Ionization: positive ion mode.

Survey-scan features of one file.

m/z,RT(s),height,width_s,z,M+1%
118.950,7,1.7e1,3,-,-
130.971,11,4.8e1,6,-,-
139.972,11,1.2e1,8,-,-
158.001,12,2.2e1,4,-,-
142.963,13,1.8e1,12,-,-
145.936,14,2.8e1,5,-,-
112.965,14,1.7e1,6,-,-
143.963,14,2.3e1,10,-,-
186.960,15,2.7e1,4,-,-
118.947,16,1.4e1,7,-,-
117.939,18,3.0e1,37,-,-
145.938,18,2.1e1,4,-,-
130.971,19,4.0e1,6,-,-
182.967,19,1.2e1,4,-,-
102.021,20,1.3e1,4,-,-
135.951,20,1.7e1,7,-,-
114.976,20,1.5e1,7,-,-
118.944,22,1.3e1,4,-,-
186.957,23,2.1e1,5,-,-
258.878,23,1.3e1,9,-,-
158.007,23,2.4e1,10,-,-
143.960,26,2.0e1,10,-,-
112.964,28,1.4e1,5,-,-
107.958,28,1.2e1,6,-,-
118.947,28,1.1e1,7,-,-
118.950,32,1.1e1,7,-,-
102.018,33,1.3e1,2,-,-
158.006,33,2.1e1,12,-,-
130.971,34,4.9e1,10,-,-
158.962,39,7.1e1,14,-,-
139.976,39,1.6e1,5,-,-
186.960,39,2.2e1,5,-,-
112.117,40,2.2e1,4,-,-
129.143,41,2.0e1,5,-,-
499.861,42,4.8e1,4,-,-
929.694,42,3.1e1,4,-,-
884.721,42,2.5e1,3,-,-
149.960,42,2.5e1,3,-,-
645.796,43,6.6e1,3,-,-
450.877,43,6.4e1,4,-,-
442.854,43,6.1e1,4,-,-
558.806,43,6.0e1,3,-,-
129.039,43,6.0e1,3,-,-
296.930,43,5.9e1,4,-,-
123.044,43,4.5e1,5,-,-
398.808,43,3.9e1,3,-,-
298.932,43,3.9e1,2,-,-
110.684,43,3.5e1,3,-,-
897.724,43,3.1e1,4,-,-
1015.676,43,2.9e1,4,-,-
790.720,43,2.3e1,3,-,-
156.020,43,1.7e1,3,-,-
1012.701,43,1.5e1,3,-,-
412.896,43,7.5e1,3,-,-
614.818,43,7.0e1,4,-,-
296.932,43,7.0e1,5,-,-
528.843,43,6.6e1,3,-,-
786.740,43,6.3e1,3,-,-
872.731,43,5.8e1,3,-,-
496.882,43,5.6e1,3,-,-
787.735,43,5.5e1,2,-,-
110.321,43,4.0e1,3,-,-
583.857,43,3.7e1,3,-,-
297.931,43,3.7e1,4,-,-
105.010,43,3.6e1,5,-,-
941.707,43,2.8e1,3,-,-
329.878,43,2.7e1,4,-,-
110.267,43,2.4e1,3,-,-
468.882,43,2.1e1,4,-,-
742.720,43,1.9e1,4,-,-
610.846,44,6.9e1,4,-,-
301.889,44,6.4e1,4,-,-
443.853,44,6.0e1,3,-,-
584.856,44,5.9e1,3,-,-
756.779,44,5.9e1,3,-,-
482.828,44,5.0e1,5,-,-
472.809,44,4.9e1,4,-,-
133.004,44,4.8e1,4,-,-
452.874,44,4.7e1,4,-,-
899.721,44,4.1e1,4,-,-
637.772,44,3.7e1,4,-,-
369.858,44,3.1e1,3,-,-
513.772,44,3.1e1,3,-,-
697.807,44,1.8e1,3,-,-
525.868,44,6.9e1,3,-,-
475.760,44,5.8e1,4,-,-
117.951,44,5.2e1,5,-,-
942.707,44,3.6e1,3,-,-
227.978,44,2.3e1,4,-,-
582.848,45,4.3e1,2,-,-
666.729,45,2.9e1,4,-,-
305.121,51,7.0e1,5,-,-
397.842,51,6.7e1,2,-,-
120.069,51,6.4e1,3,-,-
203.051,53,7.6e1,4,-,-
591.008,53,4.7e1,2,-,-
249.029,54,6.8e1,3,-,-
193.070,55,7.3e1,2,-,-
111.049,55,6.0e1,2,-,-
136.065,56,7.5e1,2,-,-
885.184,56,6.9e1,3,-,-
259.078,56,5.2e1,2,-,-
217.125,56,4.9e1,2,-,-
1227.267,56,4.8e1,2,-,-
506.144,56,4.6e1,2,-,-
115.044,56,2.8e1,3,-,-
847.225,56,2.1e1,2,-,-
783.159,56,7.1e1,4,-,-
462.155,56,6.9e1,4,-,-
1032.211,56,5.8e1,2,-,-
1348.815,56,3.8e1,3,-,-
1389.289,56,3.6e1,2,-,-
576.062,56,3.3e1,7,-,-
696.676,57,6.9e1,3,-,-
867.708,57,4.7e1,3,-,-
712.650,57,3.4e1,3,-,-
541.107,57,3.2e1,4,-,-
525.630,57,6.1e1,5,-,-
475.154,57,2.9e1,3,-,-
133.062,57,2.8e1,6,-,-
106.055,57,2.5e1,9,-,-
805.129,58,7.3e1,7,-,-
265.009,58,4.5e1,5,-,-
264.009,58,3.2e1,5,-,-
1185.165,58,2.9e1,4,-,-
149.063,58,2.2e1,3,-,-
1544.229,58,6.3e1,4,-,-
553.023,58,5.4e1,6,-,-
481.995,58,3.5e1,5,-,-
354.091,58,3.3e1,6,-,-
775.070,58,3.0e1,9,-,-
861.065,59,6.0e1,4,-,-
585.073,59,5.1e1,4,-,-
499.073,59,4.6e1,3,-,-
210.943,59,2.2e1,7,-,-
1563.150,59,2.1e1,4,-,-
1581.144,59,5.6e1,6,-,-
965.116,59,2.9e1,3,-,-
244.985,59,2.9e1,3,-,-
806.115,59,2.8e1,9,-,-
454.986,60,7.7e1,7,1,15
836.060,60,3.6e1,4,-,-
102.061,60,2.8e1,13,-,-
1565.162,60,2.3e1,4,-,-
660.983,60,2.1e1,4,-,-
531.027,60,1.7e1,4,-,-
860.054,60,5.6e1,8,-,-
247.034,60,4.3e1,3,-,-
1240.106,60,3.9e1,6,-,-
396.019,60,3.1e1,2,-,-
1223.111,60,3.0e1,3,-,-
1483.163,60,2.9e1,4,-,-
367.083,60,2.9e1,8,-,-
174.893,60,2.7e1,3,-,-
499.085,61,5.0e1,4,-,-
508.997,61,3.6e1,5,-,-
131.059,61,1.2e1,4,-,-
776.062,61,5.4e1,5,-,-
897.015,61,3.9e1,8,-,-
526.130,61,1.8e1,4,-,-
501.005,62,3.7e1,4,-,-
696.164,62,2.5e1,3,-,-
275.985,62,4.3e1,7,-,-
448.144,62,3.7e1,7,-,-
725.135,62,3.0e1,4,-,-
491.156,63,3.6e1,7,-,-
304.139,63,2.1e1,6,-,-
800.053,63,1.6e1,3,-,-
354.598,63,1.3e1,7,-,-
837.061,63,5.5e1,4,-,-
354.084,63,2.9e1,7,-,-
261.037,64,4.1e1,6,-,-
335.049,64,2.8e1,5,-,-
477.134,64,2.3e1,6,-,-
432.141,64,2.5e1,4,-,-
875.039,64,2.2e1,2,-,-
541.100,64,2.1e1,7,-,-
258.102,64,1.3e1,5,-,-
109.033,64,1.2e1,3,-,-
462.150,65,1.8e1,4,-,-
397.027,65,2.1e1,5,-,-
486.000,66,1.6e1,5,-,-
131.057,66,1.2e1,4,-,-
291.011,67,2.2e1,5,-,-
531.045,68,2.5e1,7,-,-
494.990,68,4.1e1,10,-,-
175.118,68,1.6e1,6,-,-
561.018,68,1.3e1,3,-,-
576.060,69,2.7e1,9,-,-
322.966,69,1.8e1,5,-,-
307.072,69,1.3e1,5,-,-
277.964,70,4.5e1,3,-,-
134.047,70,4.0e1,6,-,-
348.054,70,2.3e1,4,-,-
293.001,70,1.6e1,4,-,-
337.050,70,1.3e1,5,-,-
354.082,70,1.2e1,5,-,-
776.052,70,2.1e1,4,-,-
530.026,70,1.5e1,5,-,-
455.078,71,2.1e1,6,-,-
